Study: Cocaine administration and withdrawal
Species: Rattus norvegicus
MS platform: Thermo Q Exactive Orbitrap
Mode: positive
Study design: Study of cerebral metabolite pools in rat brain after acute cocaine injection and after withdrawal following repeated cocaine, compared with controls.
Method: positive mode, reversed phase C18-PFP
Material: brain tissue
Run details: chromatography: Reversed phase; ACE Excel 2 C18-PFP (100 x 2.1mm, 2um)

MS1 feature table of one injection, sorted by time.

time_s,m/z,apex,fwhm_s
268,816.7,4.3e4,2
268,812.7,3.3e4,2
268,861.8,3.3e4,2
268,470.7,3.1e4,2
268,450.5,3.0e4,3
268,678.8,3.0e4,1
268,751.2,2.8e4,3
268,513.8,2.6e4,2
269,257.9,5.9e4,4
269,819.9,5.4e4,3
269,971.1,4.8e4,3
269,815.5,4.8e4,3
269,839.6,4.3e4,3
269,887.3,3.4e4,6
269,913.5,3.4e4,2
269,254.3,2.7e4,4
269,208.1,8.8e4,3
269,449.5,6.1e4,3
269,255.2,4.6e4,2
269,886.6,3.8e4,2
269,919.3,3.6e4,2
269,511.8,3.4e4,3
269,465.2,3.3e4,2
269,530.7,3.1e4,2
269,448.2,2.8e4,2
269,384.2,2.8e4,6
269,838.7,2.7e4,2
269,210.2,9.3e4,3
269,231.2,5.8e4,2
269,529.2,4.8e4,3
269,268.2,4.5e4,5
269,520.8,4.4e4,2
269,433.4,4.0e4,2
269,530.1,3.9e4,2
269,525.8,3.8e4,2
269,232.1,3.1e4,5
269,389.3,3.1e4,5
269,542.1,2.8e4,4
270,322.3,9.0e4,3
270,540.0,8.8e4,2
270,713.9,4.9e4,2
270,527.2,4.0e4,2
270,531.4,3.2e4,3
270,535.9,3.1e4,3
270,914.5,3.8e4,2
271,551.1,6.1e4,2
271,870.0,4.6e4,3
271,546.8,4.3e4,2
271,923.3,3.7e4,2
271,542.6,3.5e4,2
271,728.7,3.1e4,3
271,538.5,3.1e4,3
271,534.0,2.8e4,2
271,562.2,9.0e4,2
271,248.2,4.0e4,3
271,930.1,3.9e4,3
271,552.2,3.7e4,3
271,314.1,3.6e4,4
271,549.4,3.3e4,3
271,547.5,2.7e4,3
271,561.9,7.5e4,3
271,330.9,5.3e4,3
271,558.0,3.9e4,2
271,332.0,3.1e4,3
271,553.4,2.7e4,3
271,313.2,2.6e4,3
272,573.1,7.8e4,2
272,239.2,3.9e4,4
272,329.9,3.7e4,3
272,564.5,3.5e4,3
272,255.2,3.2e4,3
272,570.6,2.8e4,3
272,584.0,4.4e4,2
272,568.7,4.0e4,2
272,261.1,3.9e4,5
272,889.2,3.6e4,3
272,890.3,3.6e4,3
272,902.9,2.7e4,2
273,991.5,8.8e4,3
273,928.5,6.2e4,3
273,584.2,4.9e4,3
273,894.5,4.8e4,2
273,909.1,3.6e4,3
273,566.8,2.8e4,2
273,895.4,6.0e4,2
273,827.3,5.3e4,3
273,821.9,5.2e4,3
273,578.1,3.8e4,2
273,834.9,3.5e4,3
273,571.1,3.5e4,1
273,896.7,3.3e4,3
273,580.5,3.3e4,2
273,951.7,3.2e4,3
273,907.5,2.8e4,3
273,909.6,2.8e4,3
273,840.7,2.8e4,3
274,595.1,5.1e4,2
274,827.6,4.0e4,3
274,949.4,3.2e4,3
274,843.6,2.9e4,3
274,597.6,3.3e4,2
274,834.5,3.2e4,2
274,593.2,2.9e4,2
274,606.1,6.4e4,2
274,497.1,2.7e4,3
275,980.9,5.6e4,3
275,617.0,5.4e4,1
275,317.3,3.4e4,3
275,628.2,4.3e4,2
275,506.0,3.5e4,3
275,497.9,3.3e4,2
275,316.3,3.1e4,3
276,95.0,5.5e4,4
276,639.2,3.3e4,3
276,630.4,3.0e4,2
276,315.2,3.0e4,3
276,515.8,3.0e4,2
277,941.0,3.3e4,3
277,519.2,4.3e4,3
277,532.1,3.2e4,3
277,860.9,2.8e4,2
277,154.5,2.7e4,4
277,94.5,5.2e4,5
277,925.9,4.7e4,2
277,522.4,4.3e4,2
277,652.6,2.7e4,2
278,987.3,3.9e4,3
278,547.3,3.6e4,1
278,541.5,4.2e4,3
279,536.6,4.2e4,1
279,683.3,2.9e4,3
279,219.4,2.9e4,6
279,551.5,4.5e4,3
279,705.1,3.2e4,3
279,560.2,2.8e4,2
279,557.6,2.8e4,2
279,701.1,2.7e4,4
280,576.8,5.5e4,3
280,567.9,5.2e4,4
280,568.7,4.9e4,3
280,716.1,4.4e4,2
280,550.3,4.1e4,3
280,712.3,3.0e4,3
280,577.7,6.1e4,2
280,212.2,4.1e4,10
280,573.4,3.1e4,3
280,587.5,3.0e4,2
280,559.4,2.8e4,2
280,594.2,6.5e4,3
280,580.4,4.5e4,3
280,717.3,4.3e4,2
280,575.0,3.7e4,2
280,571.7,2.6e4,2
281,587.3,4.2e4,3
281,598.2,4.0e4,3
281,603.9,3.7e4,2
281,586.5,3.6e4,3
281,591.7,3.4e4,2
281,590.6,2.7e4,3
281,595.0,6.9e4,3
281,604.3,4.9e4,3
281,589.2,4.8e4,2
281,261.2,4.8e4,2
281,583.8,3.4e4,3
281,270.1,3.2e4,4
282,240.3,4.6e4,3
282,316.2,4.0e4,3
282,592.8,3.4e4,3
282,610.2,3.1e4,2
282,505.2,2.6e4,3
282,612.8,4.4e4,3
282,601.4,3.5e4,2
282,510.4,2.9e4,3
282,622.6,4.8e4,3
282,621.0,4.7e4,4
282,622.0,4.3e4,2
282,619.3,3.9e4,2
282,617.3,3.5e4,2
282,520.3,3.3e4,3
282,513.1,3.2e4,2
282,260.2,2.7e4,2
282,521.8,2.7e4,4
282,505.8,2.7e4,4
283,638.1,6.3e4,2
283,629.5,5.6e4,2
283,639.2,4.8e4,2
283,630.5,4.1e4,2
283,207.0,3.8e4,3
283,643.5,3.6e4,3
283,527.6,3.3e4,2
283,540.0,2.8e4,3
283,209.5,2.7e4,3
283,624.2,2.7e4,3
283,200.8,9.2e4,9
283,535.6,5.5e4,1
283,194.2,5.5e4,5
283,648.4,3.7e4,2
283,655.7,3.6e4,2
283,639.9,3.5e4,3
283,268.2,2.8e4,6
283,649.5,2.7e4,3
284,379.2,5.2e4,2
284,401.5,4.0e4,3
284,551.5,3.8e4,3
284,647.2,3.7e4,3
284,542.3,2.9e4,3
284,652.4,2.9e4,2
284,549.4,2.6e4,2
284,204.2,8.0e4,3
284,804.5,5.3e4,1
284,556.9,5.0e4,2
284,650.9,3.7e4,2
284,665.3,3.0e4,3
284,208.1,2.9e4,11
284,636.8,2.8e4,3
285,564.8,4.9e4,3
285,564.2,4.2e4,3
285,674.3,3.2e4,2
285,565.4,3.2e4,2
285,566.2,3.0e4,2
285,657.3,2.9e4,3
285,269.0,2.9e4,4
285,673.5,2.9e4,3
285,572.5,2.7e4,2
285,989.7,7.5e4,4
285,228.3,5.5e4,3
285,561.9,3.1e4,3
286,204.5,7.4e4,4
286,992.6,6.8e4,3
286,194.9,5.8e4,5
286,212.9,3.9e4,4
286,926.9,3.6e4,2
286,694.6,2.7e4,2
286,943.2,2.7e4,2
286,447.4,3.6e4,3
286,579.1,3.0e4,4
286,985.3,3.0e4,3
286,601.0,2.7e4,2
287,990.8,5.0e4,2
287,205.3,3.0e4,4
287,957.9,2.6e4,1
288,983.3,5.9e4,4
288,409.1,3.4e4,4
288,442.3,3.0e4,3
288,205.0,5.6e4,14
288,996.9,1.0e5,4
288,946.4,7.0e4,6
288,938.5,6.0e4,3
288,994.3,5.3e4,3
289,930.2,1.1e5,3
289,943.1,6.2e4,3
289,865.6,2.9e4,3
289,917.6,1.1e5,3
289,907.0,1.0e5,3
289,953.4,8.9e4,2
289,999.7,8.6e4,3
289,967.6,8.2e4,3
289,925.4,6.2e4,2
289,970.0,5.8e4,3
289,852.8,5.3e4,3
289,978.6,4.7e4,2
289,990.0,4.2e4,3
289,942.6,4.0e4,3
289,242.2,3.2e4,2
290,962.5,8.7e4,3
290,912.0,7.1e4,2
290,915.3,5.0e4,3
290,956.0,5.0e4,4
290,918.3,4.4e4,3
290,910.7,4.2e4,6
290,976.1,3.3e4,4
290,934.8,6.0e4,3
290,900.7,5.7e4,3
290,891.3,4.7e4,3
290,977.5,4.5e4,3
290,219.1,4.0e4,4
290,928.3,3.4e4,3
291,992.4,9.6e4,4
291,878.3,7.3e4,3
291,916.7,7.0e4,3
291,939.9,5.1e4,3
291,850.0,3.0e4,5
291,937.6,3.0e4,5
291,165.0,8.6e4,12
291,206.2,4.9e4,6
291,872.1,4.7e4,3
291,498.0,4.6e4,2
291,880.9,4.3e4,3
291,740.2,3.0e4,4
291,986.5,2.8e4,5
292,914.5,6.2e4,3
292,908.8,5.0e4,2
292,841.6,4.2e4,4
292,862.0,2.9e4,1
292,969.1,7.5e4,2
292,972.1,5.4e4,4
292,947.1,4.4e4,3
292,893.8,4.3e4,2
292,940.7,4.2e4,1
292,880.1,3.5e4,2
292,826.9,2.9e4,2
292,781.2,3.2e4,6
293,830.5,3.3e4,2
293,857.7,6.4e4,3
293,183.2,4.7e4,12
293,790.8,3.2e4,2
293,356.1,3.1e4,2
294,878.8,6.4e4,6
294,262.2,5.1e4,2
294,410.5,5.0e4,3
294,310.7,4.5e4,3
294,389.7,3.7e4,3
294,277.1,3.5e4,7
294,352.2,3.0e4,4
294,329.1,3.0e4,3
294,284.3,2.9e4,5
294,351.4,2.8e4,2
294,346.0,2.8e4,3
294,240.2,2.7e4,4
294,376.9,9.7e4,3
294,376.1,9.6e4,2
294,265.0,8.9e4,3
294,408.5,7.3e4,3
294,406.6,5.7e4,3
294,364.9,5.0e4,3
294,407.6,4.7e4,2
294,502.4,4.2e4,2
294,374.1,4.1e4,3
294,545.1,4.0e4,2
294,345.2,3.9e4,3
294,903.6,3.7e4,4
294,285.0,3.6e4,4
294,409.5,3.5e4,3
294,309.9,3.4e4,4
294,447.2,3.1e4,2
294,389.2,3.1e4,3
294,312.6,2.9e4,3
294,278.2,2.7e4,7
294,391.1,2.6e4,6
294,262.9,7.9e4,4
294,294.0,5.5e4,6
294,296.2,5.3e4,4
294,390.4,5.0e4,3
294,270.1,4.6e4,3
295,278.9,5.2e4,3
295,276.8,4.4e4,3
295,835.1,3.1e4,8
295,292.2,2.7e4,4
295,160.3,6.4e4,4
295,293.1,4.8e4,5
295,131.4,4.2e4,4
295,113.2,2.8e4,23
296,935.9,4.7e4,2
296,272.2,3.5e4,4
296,470.2,2.8e4,4
296,504.8,2.7e4,4
297,268.0,3.8e4,3
297,231.1,3.3e4,9
297,475.4,2.7e4,3
297,500.3,2.6e4,3
297,505.6,6.3e4,3
297,179.3,8.1e4,3
297,350.2,2.6e4,4
298,473.4,1.1e5,2
298,467.5,8.7e4,3
298,951.0,5.5e4,3
298,274.3,3.0e4,3
298,95.3,8.4e4,11
298,498.1,5.5e4,3
298,394.3,2.8e4,3
299,343.3,3.9e4,2
299,250.1,3.1e4,4
300,205.1,3.7e4,27
300,200.0,3.5e4,7
300,304.2,3.1e4,5
300,326.5,7.5e4,2
300,232.1,6.4e4,2
300,215.2,4.7e4,4
300,384.1,4.7e4,2
300,264.0,4.5e4,3
300,269.1,4.4e4,4
300,340.3,2.9e4,2
301,300.2,8.8e4,3
301,258.0,5.3e4,3
301,254.1,3.0e4,10
301,195.1,9.1e4,4
301,299.3,5.8e4,5
301,241.1,3.3e4,3
301,302.4,2.8e4,9
302,271.2,7.8e4,2
302,248.1,4.4e4,2
302,591.8,2.8e4,5
303,234.0,9.9e4,4
303,335.2,8.1e4,3
303,239.2,6.9e4,5
303,558.2,3.9e4,3
303,563.5,3.7e4,3
303,233.2,3.1e4,18
303,533.4,3.1e4,4
303,388.1,3.1e4,9
